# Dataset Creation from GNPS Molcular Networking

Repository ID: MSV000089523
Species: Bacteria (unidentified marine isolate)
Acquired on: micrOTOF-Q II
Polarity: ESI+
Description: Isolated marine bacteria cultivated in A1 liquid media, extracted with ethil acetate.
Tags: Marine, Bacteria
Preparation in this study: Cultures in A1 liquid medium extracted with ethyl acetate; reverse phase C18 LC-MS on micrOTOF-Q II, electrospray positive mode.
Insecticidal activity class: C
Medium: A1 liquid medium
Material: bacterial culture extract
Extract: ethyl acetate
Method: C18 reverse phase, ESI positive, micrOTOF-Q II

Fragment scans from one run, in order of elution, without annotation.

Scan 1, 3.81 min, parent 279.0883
123.0756:100 108.0523:18 261.0781:12 136.0576:11 140.0331:11 262.1316:11 144.0480:9 260.1393:9 103.0473:9 217.0974:9 96.0484:9 107.0455:8 122.9912:8 129.0407:7 118.1063:6 149.0192:5 146.0380:5 123.8864:5 167.0993:4 129.9926:3 89.0205:3 113.0786:3 125.0937:2 188.2032:2

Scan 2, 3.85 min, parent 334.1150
172.0577:100 138.0511:45 211.0865:41 318.0968:38 110.0509:38 107.0488:36 125.0958:36 258.0610:36 274.1477:34 256.9926:33 129.0516:31 98.0075:31 332.1465:31 131.0697:30 253.0598:30 300.0857:30 314.1033:30 123.0731:29 100.0725:27 119.0829:27 159.1001:27 218.0812:26 256.0550:26 130.0660:25 265.0686:25 106.1451:24 259.1141:24 292.0337:23 158.0555:22 299.0586:22 270.0646:21 307.0683:20 196.0360:20 282.0957:20 136.0650:19 317.2080:17

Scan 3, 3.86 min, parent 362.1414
362.1430:100 345.1805:22 360.2070:19 298.1421:17 126.0905:16 319.1200:16 97.0311:15 187.0905:12 261.0934:12 109.0422:12 281.9853:12 96.0376:12 318.0901:12 346.1772:12 100.0785:12 296.1184:12 344.2144:12 103.0463:11 101.0587:10 329.2057:10 123.0416:10 172.0656:10 316.0887:10 359.0564:10 115.0373:10 328.2103:10 324.1272:9 345.0769:9 291.0614:9 302.0922:9 92.0460:8 110.0529:8 136.0711:8 333.0123:8 112.0339:8 303.1128:8

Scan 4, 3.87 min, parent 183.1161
100.0740:100 108.0650:46 107.0580:35 92.0527:30 102.0363:28 150.0007:24 109.0591:24 137.0567:22 87.0033:22 94.0692:22 113.9578:21 96.0017:21 132.0381:21 119.0434:19 120.0616:19 95.0398:18 163.0949:15 123.9145:8 94.9800:5 115.0172:4

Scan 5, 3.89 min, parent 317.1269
100.0726:100 130.0640:80 117.0536:22 115.0620:16 118.0606:16 131.0685:15 158.0628:13 160.0701:12 104.0542:9 128.0451:8 142.0868:8 295.0709:6 285.0332:5 139.1034:5 272.0941:5 268.1104:5 110.9721:5 138.0907:5 146.0626:5 84.0753:5 99.0635:5 100.9874:5 149.0872:5 124.0330:5 133.9276:5 289.0980:4 101.0768:4 254.0790:4 113.9601:4 141.0580:4 110.0551:4 93.0554:4 135.9733:4 108.0661:3 136.0594:3 144.0649:3

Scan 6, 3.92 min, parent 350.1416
350.1451:100 160.0561:34 100.0710:32 107.0493:25 119.0498:22 331.1471:20 268.1071:16 156.9828:15 136.0655:14 319.0516:14 134.0598:14 200.0917:13 287.0341:12 137.0505:12 320.0496:12 348.0940:11 275.1019:10 124.0849:10 117.0600:9 273.0273:9 327.0413:9 114.0342:8 317.1689:8 103.0517:8 308.0457:8 116.9568:7 268.9787:7 101.0500:7 289.1335:6 301.1088:6 293.3636:6 100.9958:5 124.0387:5 298.1056:5 283.0709:5 314.0280:5

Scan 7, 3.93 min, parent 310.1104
136.0587:100 308.1405:61 100.0703:55 107.0506:25 293.1554:20 292.1502:13 123.0780:11 105.0757:11 119.0341:11 288.0708:11 137.0642:10 264.0730:10 279.8758:9 94.0336:9 109.0450:9 236.0456:9 124.0723:9 269.0253:8 111.0389:8 116.0558:8 165.1280:8 125.0676:8 96.0353:8 280.1022:8 276.0367:7 115.0478:7 120.0386:7 269.9835:7 247.1056:7 140.0352:6 158.0536:6 108.0435:5 147.0800:5 240.1716:4 121.1387:4 308.3488:4

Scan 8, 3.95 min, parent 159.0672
100.0724:100 130.0654:38 103.0513:31 102.0476:10 131.0652:6 115.0500:6 104.0519:6 128.0512:5 117.0592:2 132.0724:2 116.0480:2

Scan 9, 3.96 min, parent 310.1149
136.0597:100 308.1290:86 293.1542:39 100.0699:26 107.0537:19 276.0425:17 137.0694:13 106.0634:12 124.0462:12 148.0778:11 299.0257:11 97.0274:11 178.0666:11 99.0426:10 138.0088:10 117.0548:10 94.0407:9 113.0283:8 108.0795:8 110.0523:8 281.0321:7 291.1277:7 294.1406:7 91.0454:7 122.0613:7 303.3759:6 267.7498:6 277.7406:5 98.0567:5 266.0774:5 139.0276:5 280.2424:5 285.7353:5 265.0760:4 267.2094:4 294.7592:3

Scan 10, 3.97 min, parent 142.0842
112.0173:100 113.0310:84 126.0329:33 99.0212:17 122.0687:12 110.0831:9 111.9436:5

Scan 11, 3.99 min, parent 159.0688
100.0726:100 103.0514:30 130.0629:30 102.0469:8 131.0685:7 115.0478:6 129.0534:5 104.0601:4 101.0567:4 159.0662:3 118.0859:3 128.0389:2

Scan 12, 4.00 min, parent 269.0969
119.0359:100 91.0513:67 125.0775:58 105.0271:52 137.0519:46 227.0637:46 96.0417:44 267.1156:41 106.0294:33 118.0605:30 100.0769:26 116.0552:26 103.0473:21

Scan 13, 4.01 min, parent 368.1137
100.0721:100 136.0568:38 291.2469:31 335.0754:30 350.0845:29 290.0964:27 95.0443:24 114.0938:22 297.0862:21 303.0736:19 267.9610:19 119.0327:18 268.0446:18 292.2588:18 138.0508:17 366.1270:17 137.0605:15 286.0152:14 115.0062:12 334.1714:12 290.9054:12 306.0439:10 362.9826:10 262.0691:10 231.8250:9 289.8959:6 298.1185:5 358.1339:5 365.7991:5 349.8738:4

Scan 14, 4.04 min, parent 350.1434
350.1423:100 100.0717:18 160.0628:15 348.1164:12 97.0258:7 311.0897:6 333.3003:6 128.0173:6 330.1320:5 128.0928:5 99.0340:5 249.9882:5 304.1756:5 320.1396:5 133.0869:5 306.0329:5 277.0831:5 131.9766:5 130.0711:5 269.0824:5 112.0164:4 339.7536:4 141.0150:4 348.2389:4 314.0663:4 304.0522:3 122.0634:3 289.1286:3 303.7767:2 208.8426:2 272.0619:2 294.9347:2 303.1746:2

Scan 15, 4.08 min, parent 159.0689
130.0625:100 100.0724:94 103.0524:46 102.0424:14 131.0682:7 115.0492:6 101.0751:5 128.0455:4 129.0555:4 104.0491:4 99.0098:3

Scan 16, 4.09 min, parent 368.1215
136.0627:100 368.1212:71 366.1718:18 97.0245:17 119.0497:10 137.0552:10 138.9775:9 272.0699:8 103.0338:8 308.1063:8 107.0791:7 100.0711:7 123.0775:7 159.0511:7 345.2272:7 268.1035:7 316.1623:7 345.0722:7 139.9727:7 234.1285:7 307.0883:7 96.0441:6 263.0545:6 320.1236:6 332.0549:6 291.0764:6 152.0457:6 350.1216:6 291.2349:6 336.1945:6 341.1346:5 326.0094:5 194.0663:5 326.1029:5 324.1450:5 188.0611:4

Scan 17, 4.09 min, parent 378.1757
378.1749:100 111.0810:25 246.1449:7 214.1086:5 337.0190:3 376.0991:3 136.0620:3 312.0863:3 112.0973:3 130.0512:3 307.0668:3 198.9849:3 259.1600:3 279.1127:3 247.1651:3 117.0786:3 252.0541:3 314.1104:3 358.0832:3 288.0202:2 359.0678:2 156.0468:2 100.0854:2 313.0504:2 137.0395:2 351.1141:2 138.9557:2 290.0343:2 297.0970:2 317.0206:2 111.0077:2 333.1668:2 330.1230:2 363.3045:2 310.1411:2 328.1713:2

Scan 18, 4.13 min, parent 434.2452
263.1599:100 110.0633:31 154.0793:22 155.0930:21 323.0275:18 127.0858:16 130.1499:16 300.1352:16 113.9663:15 132.0679:15 288.0854:14 252.0905:14 257.0480:14 279.0871:14 432.2343:14 303.1098:14 271.0908:13 109.0668:13 172.1146:12 288.0022:12 347.2323:12 416.3300:12 355.0979:11 415.1285:11 287.0620:11 418.1634:11 130.0650:11 174.0986:11 184.1033:11 264.1788:11 100.0783:10 104.9619:10 325.1086:10 390.1418:10 432.3385:10 108.0650:9

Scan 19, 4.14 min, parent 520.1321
317.1272:100 319.0303:40 274.0757:32 485.3567:27 310.7101:22 301.0336:22 102.0930:22 269.0987:21 279.0931:19 502.1366:17 342.0573:15 417.0736:15 270.0806:15 284.1057:14 136.0592:11 161.0813:11 389.1011:11 318.1391:11 110.0637:11 362.0649:11 124.1203:10 335.0462:10 479.9042:10 330.0437:10 368.1329:10 520.1379:10 276.0840:9 486.3257:9 127.1179:9 313.1132:9 124.0393:9 309.1804:9 321.0235:9 350.1307:9 287.0576:9 289.0103:9

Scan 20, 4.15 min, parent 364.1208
150.0555:100 362.1898:96 178.2207:89 344.7922:89 332.1245:86 268.1051:85 99.0756:67 306.1702:65 316.1954:60 362.0505:60 288.1457:58 322.1186:58 300.9961:57 223.0769:54 316.0533:51 111.0421:50 98.0600:49 100.0784:47 345.1401:47 119.0461:46 133.0543:46 320.1318:46 118.9467:44 120.0534:43 269.0276:42 286.0780:40 138.0216:39 301.1192:37 304.7979:37 332.3002:37 328.0674:35 111.0851:33 254.1523:31 331.1021:29 334.2037:29 349.2043:29

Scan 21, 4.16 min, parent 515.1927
269.0967:100 268.1001:23 317.1325:20 267.0895:14 270.0809:13 291.0876:11 296.0816:11 181.0971:9 130.0720:9 371.0696:9 123.0643:9 297.0457:9 316.9922:9 136.0626:8 302.1771:8 306.0977:7 315.0886:7 279.0832:7 255.0299:7 397.1223:7 311.1012:7 139.0451:7 381.9996:7 417.2223:7 499.1016:7 312.1457:6 301.1032:6 366.9747:6 271.0724:6 381.0373:6 383.0144:6 402.0838:6 469.1768:6 248.0463:6 336.1276:6 396.1435:6

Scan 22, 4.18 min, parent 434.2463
434.2478:100 263.1567:36 110.0651:10 154.0853:7 126.0837:5 264.1628:4 312.2119:3 318.1243:3 415.1210:3 432.2068:2 112.0766:2 111.0609:2 98.0928:2 121.0642:2 136.0959:2 182.1358:2 105.0551:2 265.1879:2 341.9742:2 138.0542:2 306.2019:2 318.8493:2 129.0518:2 408.2673:2 302.0996:2 312.0451:1 338.1141:1 109.0626:1 270.1020:1 111.9704:1 291.0384:1 289.1789:1 350.1290:1 416.2762:1 104.0178:1 130.0613:1

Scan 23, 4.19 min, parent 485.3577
485.3611:100 269.0923:38 102.0907:14 291.0701:7 318.1214:7 120.0830:6 317.1308:6 130.0628:5 468.1268:5 285.1511:5 264.0766:4 351.1555:4 354.1115:4 353.1927:4 437.1269:4 115.0374:4 397.1395:4 385.1331:4 118.0640:4 267.0838:3 136.0777:3 277.1145:3 258.0777:3 334.1091:3 405.0698:3 335.0806:3 340.0407:3 483.2576:3 351.0453:3 403.9577:3 396.1398:3 292.0332:3 440.1022:3 423.0608:3 431.7201:3 149.1349:2

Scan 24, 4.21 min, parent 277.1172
107.0467:100 261.0875:91 149.0208:69 103.0537:55 91.0503:54 123.0611:38 121.0671:33 125.0631:33 130.0614:31 275.0778:27 120.0566:25 136.0614:19 101.0504:18 259.0776:18 105.0384:17 149.1570:6 260.9336:5

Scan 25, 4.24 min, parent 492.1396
317.1214:100 362.0818:72 314.1161:54 130.0377:33 298.1020:33 110.0567:31 102.0349:30 297.0588:30 270.0931:29 289.0964:27 108.0395:26 172.1049:25 291.0705:25 457.1372:25 287.1145:24 361.0603:24 291.1957:24 132.0810:23 363.1816:22 178.0699:22 272.0946:22 336.1626:22 266.0620:21 334.9553:21 358.2254:21 357.9345:21 477.2253:21 323.0569:20 458.1290:20 107.0575:19 140.1108:19 309.2153:19 322.1082:19 333.1204:18 274.1055:18 192.0344:17

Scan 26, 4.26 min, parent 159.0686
130.0647:100 103.0525:30 102.0455:14 159.0693:9 120.0494:6 104.0536:6 131.0743:4 132.0766:3 146.0614:2

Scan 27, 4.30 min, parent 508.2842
508.2880:100 337.2033:35 263.1597:30 110.0599:22 136.0617:13 279.1729:11 269.0904:11 356.1178:11 99.1003:10 317.1381:10 311.0541:10 121.0368:9 297.1236:9 119.0590:9 291.1129:9 432.9985:9 327.0963:9 128.0667:8 373.0247:8 287.9998:8 377.1317:8 299.9707:8 140.0775:8 143.9457:8 299.0750:8 310.1001:8 407.1407:8 350.1949:7 264.1552:7 268.0977:7 310.9515:7 404.1484:7 292.1291:7 339.9798:7 379.1436:7 126.0878:7

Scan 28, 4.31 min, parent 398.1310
266.0907:100 267.0887:23 136.0626:20 104.0410:18 396.1642:17 97.0293:17 148.0618:17 264.1485:13 379.2306:12 108.0437:11 150.0944:10 309.0767:10 282.0584:9 360.1434:9 320.0549:9 98.0217:9 99.0468:9 103.0573:8 277.1331:8 263.0860:8 310.0800:8 285.1475:7 315.0854:7 120.0510:7 98.0785:7 323.1809:7 372.0786:7 367.1981:7 381.1862:7 396.3254:7 341.1300:7 112.1171:6 381.0642:6 109.0934:6 335.1568:6 268.0948:6

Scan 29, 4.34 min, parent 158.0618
130.0634:100 103.0539:92 102.0423:31 131.0626:20 158.0617:16 104.0602:7 129.0608:5 100.0124:4 117.0568:4 105.0696:4 112.0789:4 132.0748:3 102.9460:3 119.0486:3 92.0432:3 138.8851:3 115.0519:3 99.0066:2 113.8689:2

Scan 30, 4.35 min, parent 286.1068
286.1080:100 110.0695:31 130.0619:29 120.0803:18 113.0316:18 269.0903:16 105.0669:14 143.0699:12 103.0458:11 284.0823:10 268.0945:10 104.0570:9 122.0540:9 124.0879:9 158.0587:9 123.0414:8 121.0388:8 159.0599:8 267.1117:8 101.0338:7 108.0463:7 270.1072:7 257.0928:7 93.0432:6 111.0774:6 98.0776:6 168.0806:5 95.0781:4 108.9914:3 243.1069:3 103.1088:3 149.0419:2 134.8862:2 266.9985:1 270.7513:1

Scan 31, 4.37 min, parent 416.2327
416.2379:100 154.0830:9 110.0575:8 108.0400:7 286.1342:6 285.0857:5 350.0475:5 349.0363:4 315.0928:4 118.0860:3 305.0453:3 309.0377:3 195.1106:3 295.2394:3 98.0744:3 107.0537:3 310.0782:3 119.0449:3 370.1327:3 115.0369:3 381.1504:3 136.0553:3 155.1140:3 273.1014:3 398.1998:3 312.0738:3 313.9646:3 257.0452:3 356.1350:3 288.1282:2 329.0719:2 384.3566:2 103.0458:2 256.1182:2 308.0767:2 409.9980:2

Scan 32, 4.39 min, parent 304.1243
130.0616:100 158.0561:20 159.0691:18 131.0665:17 302.1130:15 304.1255:10 102.0957:8 286.0962:8 275.1461:8 288.0733:8 124.0505:8 298.9877:8 195.9500:7 106.0621:7 122.0459:7 171.1000:7 107.0609:6 110.9551:6 256.1144:6 287.2285:6 94.0880:6 270.0757:6 143.0691:5 287.2957:5 156.0902:5 115.0350:5 160.0028:4 294.6785:4 277.1246:3 285.0859:3 97.9945:2 111.8734:2 129.9775:2

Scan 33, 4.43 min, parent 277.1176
277.1206:100 107.0452:94 129.0632:18 154.0649:14 136.0704:13 128.0579:11 108.0537:10 91.0462:10 275.1208:10 103.0501:8 149.0372:7 113.0640:7 147.0504:7 96.0757:6 258.0821:6 113.0222:6 143.0766:6 119.0382:6 274.8441:6 110.0569:5 130.0612:5 118.0421:5 146.0251:5 259.0959:5 261.0852:5 117.0820:5 244.1123:5 144.0697:4 97.0285:4 122.1033:4 121.0146:4 200.0597:4 161.1321:4 127.0665:4 155.0745:3 260.1714:3

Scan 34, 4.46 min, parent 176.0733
130.0629:100 103.0514:68 102.0447:20 131.0623:17 104.0557:16 158.0652:12 129.0547:7 105.0594:7 117.0580:4 146.0552:4 100.0740:4 136.0542:4 174.1019:3 133.0574:3 119.0530:3 108.0378:3 113.0604:2 121.0637:2 132.0782:2 159.0519:2 94.0136:2 128.0433:2

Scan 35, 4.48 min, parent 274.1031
130.0648:100 107.0527:52 109.0478:30 140.0709:29 132.0542:28 256.0974:26 160.0697:26 272.0923:26 93.0588:25 143.0727:25 158.0611:25 102.0425:25 96.0708:23 106.0690:23 114.0521:23 200.0602:21 115.0515:20 110.0900:19 128.0454:19 136.1109:18 217.9493:14 257.1275:14 255.8701:13 259.1518:13 109.1390:11 258.0549:8 130.8592:6 131.0680:4

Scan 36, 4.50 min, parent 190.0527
116.0501:100 89.0322:50 115.0641:29 172.0409:25 103.0490:20 117.0541:18 102.0434:17 97.0602:16 164.0691:14 130.0644:14 146.0511:12 132.0719:12 144.0800:12 105.0705:10 134.0583:9 126.0375:9 128.0970:8 129.0815:8 111.0419:8 106.0533:8 123.0573:8 104.0441:7 100.0698:7 133.0759:7 173.0582:6 115.9882:4 135.0474:4 89.9966:3 133.9975:3 95.8817:2

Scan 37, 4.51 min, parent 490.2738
490.2750:100 158.0539:15 277.1110:11 474.1386:11 110.0602:11 319.0901:9 113.0933:8 116.0670:8 118.0843:8 124.0730:8 442.1335:8 102.0706:7 487.1462:7 130.0374:7 154.0720:7 159.0577:7 262.0838:7 293.1231:7 357.1500:7 274.9914:6 136.0473:6 264.0574:6 273.0276:6 326.9779:6 270.0139:6 289.1193:6 141.1075:6 304.1139:6 334.0517:6 356.1579:6 200.9944:6 301.1433:5 322.1245:5 341.0909:5 111.0666:5 248.1439:5

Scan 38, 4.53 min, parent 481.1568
451.1451:100 272.1002:81 282.0927:73 317.1243:71 464.1629:64 306.1812:62 310.0871:61 270.1336:60 275.1207:60 350.2193:60 406.1322:60 347.1759:54 399.0148:54 130.0405:52 138.0453:52 288.0863:52 300.0836:52 319.2514:51 333.1109:51 379.0519:51 390.0488:51 450.1683:51 478.2269:51 479.2061:51 141.0998:50 251.1282:50 327.1013:50 396.0621:49 255.0540:48 256.0712:48 276.1104:48 438.1716:48 103.0490:46 262.0833:46 334.1692:46 435.1101:46

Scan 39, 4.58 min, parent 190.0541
89.0332:100 116.0476:97 107.0703:68 97.0087:42 106.0642:30 139.0467:30 130.0569:28 90.0332:24 94.0496:24 144.0445:19 172.0412:19 140.0504:18 112.0281:17 104.0389:16 170.0638:13 99.0134:12 111.0292:11 102.0447:11 188.0674:11 118.0724:11 138.0288:10 98.0571:10 134.0543:10 108.0748:10 100.0570:9 146.0599:9 100.0104:9 144.1428:9 158.1020:9 98.0143:9 127.0512:9 124.0159:9 122.0048:8 173.0509:8 110.0804:8 101.0148:8

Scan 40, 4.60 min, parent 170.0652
108.0386:100 96.0848:43 121.0065:42 126.0431:41 94.0613:40 97.0081:38 95.0802:36 144.0398:33 110.0513:30 139.0431:25 112.0172:15 129.0550:14 101.9810:12 108.9993:12 110.9982:11 100.1055:10
